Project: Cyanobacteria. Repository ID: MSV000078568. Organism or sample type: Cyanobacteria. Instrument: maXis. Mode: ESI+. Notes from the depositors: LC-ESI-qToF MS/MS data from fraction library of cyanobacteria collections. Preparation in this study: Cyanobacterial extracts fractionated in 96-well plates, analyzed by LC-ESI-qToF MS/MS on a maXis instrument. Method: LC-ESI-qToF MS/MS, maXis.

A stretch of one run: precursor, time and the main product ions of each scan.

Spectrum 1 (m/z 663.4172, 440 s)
strong (>30%): 291.1635 309.1745 335.2195 351.1935 663.4169
medium (5-30%): 292.1623 310.1773 327.1846 336.2225 349.1777 352.1931 353.1934 357.2010 369.1939

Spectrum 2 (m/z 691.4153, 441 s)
strong (>30%): 297.1774 355.2806 356.2837 379.2417 691.4134
medium (5-30%): 119.0820 217.1940 218.1886 235.2030 253.2169 335.2187 358.2062 376.2475 689.3825

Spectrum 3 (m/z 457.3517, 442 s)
strong (>30%): 457.3491
weak (<5%): 173.1304 179.1406 221.1973 222.1936 258.1931 310.1573 333.1379 353.9978 372.1547 373.1652 453.8825 454.2875 455.3321

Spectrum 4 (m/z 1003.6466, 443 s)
strong (>30%): 355.2801 357.2003 691.4102
medium (5-30%): 297.1780 356.2852 358.2037 359.2070 669.4227 686.4083 687.4153 689.4863 692.4102 693.4261 697.3922

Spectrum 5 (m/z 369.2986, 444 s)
strong (>30%): 369.2977
medium (5-30%): 367.2813
weak (<5%): 131.8475 154.9401 158.9921 172.1167 191.0066 237.1610 257.1513 268.2264 291.1662 325.1756 327.2714 344.2025

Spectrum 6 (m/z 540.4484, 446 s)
strong (>30%): 162.1015 177.1110 287.9469 291.1580 304.9040 318.2216 335.2122 359.1991 442.2417 458.3687 509.2814 523.4186 523.4632 540.4426

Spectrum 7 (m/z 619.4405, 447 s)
strong (>30%): 311.2583 619.4362
medium (5-30%): 172.1115 284.3178 286.3004 306.1845 312.2590 313.2575 313.7251 321.2507 357.2066 370.1644 419.2683 435.1760

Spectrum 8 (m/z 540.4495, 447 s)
strong (>30%): 119.0492 129.0583 133.0870 171.1207 177.1190 319.2416 336.9192 498.6656 507.0922 507.9934 523.4189 523.5149 524.4229 540.4469

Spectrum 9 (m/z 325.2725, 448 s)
strong (>30%): 325.2698
medium (5-30%): 147.0244 163.0736 233.0747 251.9153 259.1373 265.1277 268.3034 277.9340 294.2906 299.8892 323.2083
weak (<5%): 221.1913 277.1879

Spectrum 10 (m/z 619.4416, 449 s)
strong (>30%): 311.2548 619.4387
medium (5-30%): 109.1008 177.0873 312.2578 313.2820 333.1923 335.2165 359.2446 369.1925 416.8552 509.6771 617.2144 617.3447

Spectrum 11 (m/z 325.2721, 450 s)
strong (>30%): 325.2711
medium (5-30%): 125.1342 142.0810 214.0775 243.9838 267.1217 267.2291 279.1835 282.1578 294.2834 311.1891 323.2319
weak (<5%): 135.0852 207.1684

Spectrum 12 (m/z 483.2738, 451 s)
strong (>30%): 483.2725
medium (5-30%): 135.1175 139.1496 177.1113 193.0847 211.0913 233.1084 327.0055 365.2948 369.3249 385.2537 419.2281 427.3728 480.3903

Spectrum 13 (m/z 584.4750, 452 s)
strong (>30%): 119.0906 175.1513 313.2791 581.2518 584.4751
medium (5-30%): 111.1226 156.0870 164.0461 286.3286 316.2016 343.1957 385.2772 398.7022 568.4446

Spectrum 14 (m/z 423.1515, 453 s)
strong (>30%): 343.2239
medium (5-30%): 159.1226 239.1523 311.2516 344.2244 345.2328 357.2036 358.2069 421.2623 421.2920 423.1482
weak (<5%): 107.0894 146.0678 365.1956

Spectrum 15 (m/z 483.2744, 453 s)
strong (>30%): 483.2679
medium (5-30%): 123.1182 177.1083 211.0851 224.0867 245.1161 284.1720 315.1261 326.1633 404.1727 413.3190 427.2734 428.3231 466.3782

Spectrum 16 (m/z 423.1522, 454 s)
strong (>30%): 343.2249
medium (5-30%): 125.1317 217.1985 239.1500 311.2532 322.7253 325.2751 344.2277 345.2299 357.2003 383.1989 403.1691 421.3565 423.1510

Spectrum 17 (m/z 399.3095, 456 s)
strong (>30%): 399.3073
weak (<5%): 116.0262 187.1506 191.1746 199.1233 201.1111 267.1245 270.0929 284.7274 291.1951 319.2203 356.2255 365.2373 368.1950

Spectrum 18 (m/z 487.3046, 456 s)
strong (>30%): 487.3034
medium (5-30%): 175.0827 193.0836 206.1294 217.1927 335.2202 427.2892 485.2462
weak (<5%): 123.1139 178.9541 198.1051 297.1862 445.3322 458.2902

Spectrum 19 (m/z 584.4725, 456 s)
strong (>30%): 151.0945 203.0501 247.0833 265.1407 267.1831 297.1965 328.2733 353.2079 357.1991 480.0947 581.3577 584.4723
medium (5-30%): 221.1084 507.4105

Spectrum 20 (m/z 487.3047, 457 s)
strong (>30%): 487.3022
medium (5-30%): 91.0579 151.0776 153.0928 335.2153 379.1566 383.7903 414.1579 419.1682 431.2701 469.3885 478.3439 484.2984 485.2804

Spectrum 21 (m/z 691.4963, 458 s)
strong (>30%): 691.4965
medium (5-30%): 137.0586 275.1640 325.2683 326.2754 327.1856 345.2376 346.1964 346.2382 415.2724 433.2563 541.1674 663.4371 689.4815

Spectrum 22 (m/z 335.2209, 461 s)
strong (>30%): 335.2202
medium (5-30%): 149.0936 235.1307 319.2267
weak (<5%): 110.0351 123.0442 133.1053 142.0226 194.1252 223.1299 236.1309 263.1612 275.1960 291.2033

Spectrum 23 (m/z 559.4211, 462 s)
strong (>30%): 559.4176
medium (5-30%): 231.2008 335.2191 343.2435 345.2376 357.1950 362.2312 378.8579 383.3572 474.3277 482.3741 495.0015 519.2115 557.3992

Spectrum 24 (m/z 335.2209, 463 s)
strong (>30%): 235.1301 335.2193
weak (<5%): 123.0420 149.0941 151.0928 194.1261 223.1268 236.1307 263.1600 275.1975 319.2233 333.3352

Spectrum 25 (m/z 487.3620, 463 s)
strong (>30%): 485.2880 487.3592
medium (5-30%): 323.9533 325.2776 373.7192 424.1858 425.2657 485.3562
weak (<5%): 191.0647 270.1717 275.1111 285.2451 315.1619 345.0861

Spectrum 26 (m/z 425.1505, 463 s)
strong (>30%): 343.2259 344.2274
medium (5-30%): 153.0188 154.0991 165.1620 195.0635 199.0420 231.0859 325.2658 347.2598 357.1997 423.1470 423.2724 425.1458

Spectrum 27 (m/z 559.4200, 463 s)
strong (>30%): 559.4180
medium (5-30%): 166.0713 197.1903 210.1121 237.1215 274.1698 289.1950 311.2570 374.3005 382.1931 394.7774 526.3244 543.3718 557.3882

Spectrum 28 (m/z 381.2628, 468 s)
strong (>30%): 381.2577
medium (5-30%): 143.0906 147.1207 149.1313 159.1139 161.1280 173.1331 175.1430 213.1430 241.1312 365.2787 365.3224 365.8342 379.2465

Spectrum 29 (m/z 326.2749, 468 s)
strong (>30%): 326.2748
medium (5-30%): 115.0547 131.0866 171.0815 191.8519 212.1562 217.1894 220.8241 265.1964 277.1808 285.2780 286.3134 324.2478 324.3252

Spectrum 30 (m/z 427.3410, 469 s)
strong (>30%): 427.3372
medium (5-30%): 119.0818 130.1587 183.1183 221.1232 294.2052 318.2360 339.2687 343.2212 344.2137 349.1313 382.2744 401.2167 425.2909
